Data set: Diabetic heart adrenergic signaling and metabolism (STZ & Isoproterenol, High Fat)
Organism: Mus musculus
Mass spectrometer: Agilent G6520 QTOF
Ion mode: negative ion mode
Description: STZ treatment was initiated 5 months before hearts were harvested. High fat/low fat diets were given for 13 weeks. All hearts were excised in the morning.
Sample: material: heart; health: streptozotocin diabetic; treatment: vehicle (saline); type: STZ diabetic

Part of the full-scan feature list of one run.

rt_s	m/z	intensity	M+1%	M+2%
111	549.297	1.2e3	-	-
111	601.503	1.2e3	-	-
112	575.313	3.6e3	-	-
112	600.499	1.7e3	-	-
112	431.210	1.6e3	-	-
112	517.212	1.5e3	-	-
112	521.258	1.4e3	-	-
112	489.258	1.3e3	-	-
112	612.300	1.0e3	-	-
112	607.327	8.4e2	-	-
113	599.304	3.8e3	39	-
113	577.322	3.0e3	-	-
113	457.227	2.8e3	-	-
113	459.245	2.0e3	-	-
113	508.248	1.9e3	-	-
113	602.492	1.4e3	-	-
113	467.204	1.4e3	-	-
113	545.279	1.3e3	53	-
113	591.313	1.1e3	-	-
113	564.302	1.0e3	-	-
113	460.248	1.0e3	-	-
113	586.334	9.1e2	-	-
113	514.291	8.2e2	-	-
114	566.308	3.9e3	45	27
114	507.243	2.5e3	-	-
114	483.239	1.9e3	50	-
114	493.212	1.7e3	-	-
114	553.187	1.5e3	-	-
114	509.242	1.4e3	-	-
114	573.301	1.2e3	-	-
114	468.236	1.2e3	-	-
114	455.211	1.2e3	-	-
114	518.304	1.0e3	-	-
115	584.343	2.8e3	-	-
115	581.319	2.8e3	-	-
115	494.307	2.0e3	-	-
115	585.339	2.0e3	-	-
115	509.250	1.2e3	-	-
115	540.314	1.2e3	-	-
115	515.244	1.1e3	-	-
115	519.247	1.1e3	-	-
115	536.261	9.8e2	-	-
115	705.976	9.8e2	-	-
115	623.315	9.7e2	-	-
115	145.043	9.7e2	-	-
115	541.217	8.4e2	-	-
115	115.036	8.4e2	-	-
116	435.242	3.7e3	33	-
116	287.153	3.0e3	-	-
116	305.240	2.9e3	-	-
116	504.295	2.5e3	-	-
116	528.294	2.0e3	-	-
116	603.945	1.6e3	-	-
116	495.217	1.5e3	-	-
116	278.118	1.4e3	-	-
116	402.267	1.4e3	-	-
116	761.511	9.2e2	-	-
116	495.302	8.9e2	-	-
116	394.251	8.3e2	-	-
116	762.501	8.2e2	-	-
117	558.316	3.8e3	35	30
117	583.354	1.9e3	-	-
117	606.303	1.7e3	-	-
117	550.298	1.6e3	-	-
117	326.297	1.4e3	-	-
117	60.016	1.0e3	-	-
117	485.261	9.6e2	-	-
117	192.064	8.1e2	-	-
118	157.118	3.6e3	-	-
118	168.061	2.4e3	-	-
118	474.213	1.9e3	-	-
118	660.243	1.9e3	-	-
118	511.214	1.6e3	-	-
118	152.991	1.6e3	-	-
118	453.283	1.5e3	-	-
118	308.277	1.4e3	-	-
118	243.177	1.4e3	-	-
118	443.122	1.3e3	-	-
118	693.955	1.2e3	-	-
118	668.560	1.1e3	-	-
118	118.900	1.0e3	-	-
118	322.267	1.0e3	-	-
118	251.191	9.7e2	-	-
118	455.302	9.4e2	-	-
118	324.281	9.1e2	-	-
118	85.026	9.0e2	-	-
119	401.269	3.9e3	-	-
119	793.535	3.7e3	50	-
119	629.498	3.7e3	-	-
119	581.944	3.3e3	-	-
119	553.305	2.9e3	-	-
119	241.203	1.8e3	-	-
119	341.204	1.8e3	-	-
119	574.301	1.7e3	-	-
119	423.137	1.7e3	-	-
119	440.245	1.5e3	-	-
119	662.264	1.4e3	-	-
119	705.497	1.3e3	-	-
119	144.043	1.2e3	-	-
119	399.266	1.0e3	-	-
119	469.933	9.5e2	-	-
119	116.904	9.1e2	-	-
120	277.208	3.9e3	24	-
120	393.252	3.7e3	-	-
120	279.117	1.8e3	-	-
120	289.132	1.8e3	-	-
120	239.231	1.6e3	-	-
120	441.257	1.6e3	41	-
120	343.214	1.5e3	-	-
120	419.271	1.4e3	-	-
120	357.922	1.3e3	-	-
120	493.205	1.3e3	-	-
120	602.500	1.2e3	-	-
120	728.980	1.1e3	-	-
120	447.184	1.1e3	-	-
120	307.179	1.1e3	-	-
120	92.925	9.6e2	-	-
120	265.244	9.4e2	-	-
120	846.637	9.1e2	-	-
120	313.242	8.8e2	-	-
120	593.965	8.7e2	-	-
121	253.208	3.9e3	-	-
121	305.239	3.4e3	27	-
121	401.311	2.7e3	-	-
121	123.008	2.5e3	-	-
121	265.102	2.2e3	-	-
121	345.272	1.9e3	36	-
121	343.219	1.8e3	-	-
121	269.238	1.8e3	-	-
121	60.992	1.0e3	-	-
121	817.613	8.9e2	-	-
122	401.261	3.8e3	-	-
122	307.254	3.7e3	-	-
122	227.194	2.5e3	-	-
122	892.585	2.1e3	58	61
122	672.539	1.2e3	-	-
122	113.054	8.5e2	-	-
122	312.286	8.2e2	-	-
123	599.219	3.2e3	61	31
123	705.507	2.0e3	-	-
123	313.247	9.8e2	-	-
123	818.577	9.7e2	-	-
123	146.076	9.3e2	-	-
123	465.303	9.2e2	-	-
123	419.332	8.0e2	-	-
125	446.180	3.9e3	-	-
125	311.282	2.7e3	-	-
125	359.108	2.0e3	-	-
125	793.289	1.2e3	-	-
126	285.090	4.1e3	25	-
126	646.595	4.0e3	-	-
126	648.611	3.6e3	50	-
126	213.119	2.8e3	-	-
126	644.579	2.6e3	50	-
126	257.231	2.5e3	-	-
126	634.597	2.2e3	-	-
126	479.169	1.7e3	-	-
126	635.600	1.4e3	-	-
126	632.582	1.4e3	-	-
126	617.470	1.3e3	-	-
126	755.551	1.1e3	-	-
126	338.315	8.0e2	-	-
127	702.543	4.3e3	-	-
127	371.056	4.0e3	28	-
127	650.560	4.0e3	-	-
127	551.327	3.8e3	-	-
127	149.004	3.3e3	-	-
127	263.108	2.4e3	-	-
127	477.339	2.3e3	-	-
127	91.019	1.9e3	-	-
127	697.499	1.7e3	-	-
127	725.518	1.6e3	-	-
127	721.527	1.5e3	-	-
127	715.572	1.4e3	-	-
127	153.051	1.2e3	-	-
127	144.040	1.1e3	-	-
127	695.616	1.0e3	-	-
128	531.294	2.4e3	-	-
128	699.498	1.8e3	-	-
128	851.482	1.7e3	-	-
128	675.495	1.0e3	-	-
129	847.619	3.6e3	72	-
129	776.541	3.5e3	50	-
129	222.091	3.4e3	-	-
129	872.567	2.9e3	-	-
129	108.992	2.9e3	-	-
129	760.513	2.4e3	58	43
129	449.164	2.3e3	-	-
129	698.497	2.2e3	-	-
129	726.531	2.1e3	-	-
129	748.512	2.0e3	-	-
129	820.556	1.9e3	-	-
129	850.623	1.7e3	57	39
129	269.047	1.7e3	-	-
129	724.513	1.6e3	-	-
129	289.061	1.6e3	-	-
129	768.531	1.6e3	57	-
129	816.533	1.5e3	-	-
129	937.980	1.5e3	-	-
129	834.560	1.5e3	-	-
129	593.336	1.4e3	-	-
129	819.577	1.4e3	-	-
129	1037.751	1.3e3	63	-
129	898.573	1.3e3	76	-
129	835.605	1.3e3	-	-
129	780.551	1.3e3	-	-
129	804.559	1.2e3	-	-
129	746.500	1.2e3	-	-
129	600.502	1.1e3	-	-
129	233.071	1.1e3	-	-
129	440.247	1.1e3	-	-
129	549.296	1.0e3	-	-
129	906.436	8.9e2	-	-
129	774.533	8.5e2	-	-
129	771.601	8.4e2	-	-
130	668.558	3.9e3	-	-
130	279.037	3.3e3	-	-
130	365.236	3.0e3	-	-
130	1009.720	2.3e3	67	-
130	753.530	2.2e3	-	-
130	689.476	2.1e3	-	-
130	589.306	1.7e3	47	-
130	1011.736	1.7e3	69	-
130	897.576	1.2e3	-	-
130	509.340	1.1e3	-	-
130	1035.738	1.0e3	72	-
130	604.496	9.1e2	-	-
130	451.165	8.9e2	-	-
130	143.041	8.5e2	-	-
130	875.579	8.4e2	-	-
131	1121.671	3.7e3	83	77
131	587.308	2.9e3	-	-
131	846.589	1.8e3	-	-
131	613.408	1.7e3	-	-
131	419.280	1.6e3	-	-
131	447.315	1.2e3	-	-
131	587.383	1.2e3	-	-
131	247.033	1.1e3	-	-
131	243.055	1.1e3	-	-
131	874.582	8.6e2	-	-
132	688.573	1.9e3	-	-
132	579.331	1.6e3	-	-
132	639.426	1.6e3	-	-
132	445.357	1.4e3	-	-
132	674.574	1.4e3	-	-
132	281.034	1.4e3	-	-
132	749.527	1.3e3	60	-
132	756.535	1.1e3	-	-
132	1091.217	8.9e2	90	56
133	395.261	1.4e3	-	-
133	421.209	1.4e3	-	-
133	757.540	1.2e3	-	-
133	461.347	8.9e2	-	-
133	271.045	8.2e2	-	-
134	124.003	2.4e3	-	-
134	760.521	1.4e3	-	-
134	754.540	1.4e3	-	-
134	1015.196	1.4e3	76	108
134	735.541	1.4e3	-	-
134	495.381	1.2e3	-	-
134	767.542	8.6e2	-	-
135	602.510	2.3e3	-	-
135	725.529	7.9e2	-	-
136	755.528	1.6e3	-	-
136	727.969	1.6e3	-	-
136	691.960	1.4e3	-	-
136	696.586	1.1e3	-	-
136	697.513	1.1e3	-	-
137	733.530	2.7e3	51	-
137	673.573	2.5e3	-	-
137	1112.959	2.0e3	23	-
137	1121.992	1.8e3	-	-
137	757.531	1.5e3	60	-
137	737.551	1.2e3	55	-
137	737.323	1.1e3	65	-
137	662.506	9.4e2	-	-
137	716.580	9.1e2	-	-
137	719.523	8.9e2	-	-
137	604.509	8.0e2	-	-
138	1159.965	2.1e3	31	40
138	702.584	1.8e3	-	-
138	691.506	1.4e3	-	-
138	938.968	1.3e3	-	-
138	717.519	1.3e3	-	-
138	645.538	1.3e3	-	-
138	739.573	1.2e3	-	-
138	329.255	9.3e2	-	-
138	736.543	8.2e2	-	-
139	635.193	2.8e3	55	66
139	991.928	2.4e3	-	-
139	751.551	2.3e3	66	110
139	661.487	2.0e3	-	-
139	713.558	1.5e3	73	-
139	693.957	1.2e3	-	-
139	759.543	1.2e3	-	-
139	739.564	1.2e3	-	-
139	993.927	9.7e2	-	-
139	889.941	8.4e2	-	-
140	321.067	4.3e3	-	-
140	729.509	3.9e3	-	-
140	841.945	3.8e3	24	-
140	711.546	3.2e3	57	-
140	617.507	2.5e3	-	-
140	669.556	2.0e3	-	-
140	323.067	1.8e3	-	-
140	646.579	1.5e3	-	-
140	1009.980	1.2e3	-	-
140	613.885	1.2e3	-	-
140	745.905	1.1e3	-	-
140	728.543	1.1e3	-	-
140	877.926	9.5e2	-	-
140	397.085	9.2e2	-	-
141	660.246	2.6e3	-	-
141	395.083	2.0e3	-	-
141	501.087	9.8e2	-	-
141	615.878	8.7e2	-	-
141	563.283	8.2e2	-	-
142	367.233	4.3e3	26	48
142	355.100	4.0e3	-	-
142	519.097	2.5e3	-	-
142	129.020	1.5e3	-	-
142	523.269	1.5e3	-	-
142	357.100	1.4e3	-	-
143	331.258	3.1e3	-	-
143	516.291	2.9e3	-	-
143	760.509	1.4e3	-	-
143	146.076	1.3e3	-	-
143	375.315	1.3e3	-	-
143	305.238	1.3e3	-	-
143	724.510	1.1e3	-	-
143	407.147	9.6e2	-	-
144	495.214	3.7e3	-	-
144	612.313	3.2e3	-	-
144	1024.546	2.7e3	-	-
144	277.208	2.6e3	-	-
144	727.537	2.1e3	-	-
144	271.093	2.1e3	-	-
144	253.209	1.8e3	-	-
144	620.587	1.4e3	-	-
144	145.009	1.3e3	-	-
144	708.332	1.2e3	-	-
144	472.200	1.2e3	-	-
145	990.560	3.9e3	68	32
145	542.313	3.5e3	-	-
145	498.329	3.5e3	-	-
145	550.302	3.3e3	-	-
145	1000.547	3.3e3	-	-
145	500.346	3.1e3	-	-
145	574.302	2.9e3	-	-
145	461.255	2.6e3	-	-
145	1002.559	2.4e3	-	-
145	393.233	2.4e3	-	-
145	551.295	2.2e3	-	-
145	952.545	2.1e3	59	-
145	479.284	2.1e3	-	-
145	1014.557	2.0e3	61	-
145	539.234	1.9e3	-	-
145	1064.568	1.5e3	-	-
145	942.563	1.4e3	57	-
145	543.307	1.3e3	-	-
145	601.303	1.2e3	-	-
145	446.184	1.2e3	-	-
145	762.507	9.3e2	-	-
145	774.536	8.9e2	-	-
145	227.194	8.9e2	-	-
146	576.314	3.4e3	-	-
146	928.546	3.4e3	45	-
146	518.308	3.3e3	-	-
146	1018.592	3.3e3	55	29
146	1101.656	2.9e3	-	-
146	460.244	2.8e3	-	-
146	267.190	2.7e3	-	-
146	241.074	2.6e3	-	-
146	1075.637	2.2e3	64	-
146	607.342	2.1e3	-	-
146	678.336	2.1e3	-	-
146	1074.632	1.9e3	-	-
146	520.324	1.8e3	-	-
146	269.212	1.8e3	-	-
146	125.029	1.7e3	-	-
146	419.246	1.6e3	-	-
146	271.220	1.5e3	-	-
146	970.588	1.4e3	-	-
146	478.303	1.2e3	-	-
146	636.338	1.2e3	-	-
146	776.545	1.1e3	-	-
146	526.295	1.0e3	-	-
146	202.101	9.3e2	-	-
146	892.580	8.3e2	-	-
147	1025.605	3.8e3	57	52
147	356.094	3.1e3	-	-
147	296.074	2.8e3	-	-
147	1051.621	2.6e3	48	-
147	224.062	2.6e3	-	-
147	930.561	2.5e3	44	-
147	1105.706	2.5e3	61	-
147	332.050	2.3e3	-	-
147	918.562	2.3e3	53	-
147	423.240	1.7e3	-	-
147	794.548	1.7e3	-	-
